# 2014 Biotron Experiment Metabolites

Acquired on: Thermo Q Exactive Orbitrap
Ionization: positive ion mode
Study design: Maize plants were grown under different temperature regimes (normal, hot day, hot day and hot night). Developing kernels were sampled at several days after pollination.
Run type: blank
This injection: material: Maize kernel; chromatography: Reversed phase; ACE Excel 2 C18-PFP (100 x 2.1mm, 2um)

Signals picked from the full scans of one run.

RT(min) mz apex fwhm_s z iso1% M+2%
16.19 91.0297 4.5e5 3 - - -
16.19 140.0587 1.9e5 3 - - -
16.19 112.0639 1.6e5 3 - - -
16.19 95.0609 1.3e5 3 - - -
16.19 110.0481 1.1e5 4 - - -
16.19 86.0246 8.6e4 3 - - -
16.19 100.0399 6.9e4 4 - - -
16.19 99.0801 6.9e4 4 - - -
16.30 149.0823 1.6e6 2 1 7 -
16.30 161.0824 1.5e6 2 1 8 -
16.30 93.0453 1.1e6 2 - - -
16.30 91.0298 5.8e5 2 - - -
16.30 132.0565 2.8e5 2 - - -
16.30 140.0588 2.3e5 2 1 7 -
16.30 107.0609 2.0e5 2 - - -
16.30 133.0644 1.9e5 2 - - -
16.30 112.0640 1.5e5 2 - - -
16.30 110.0482 1.0e5 2 - - -
16.30 108.0696 7.3e4 2 - - -
16.30 147.0789 6.2e4 2 - - -
16.30 176.1052 6.0e4 2 1 11 -
16.30 99.0802 5.8e4 2 - - -
16.30 100.0398 5.7e4 2 - - -
16.30 80.0380 1.1e6 2 - - -
16.30 79.0302 8.5e5 2 1 5 -
16.30 92.0380 4.9e5 2 - - -
16.30 86.0247 1.6e5 2 1 3 -
16.30 95.0610 1.3e5 2 - - -
16.40 82.0532 1.7e6 2 1 5 1
16.40 149.0821 1.3e6 2 1 7 -
16.40 81.0457 1.2e6 2 - - -
16.40 161.0822 1.2e6 2 1 8 -
16.40 85.0402 1.1e6 2 1 3 1
16.40 93.0452 6.2e5 2 - - -
16.40 80.0379 5.7e5 2 - - -
16.40 79.0301 4.7e5 2 1 6 -
16.40 91.0295 3.1e5 2 - - -
16.40 140.0587 2.8e5 1 1 6 -
16.40 92.0379 2.3e5 1 - - -
16.40 132.0563 2.1e5 2 - - -
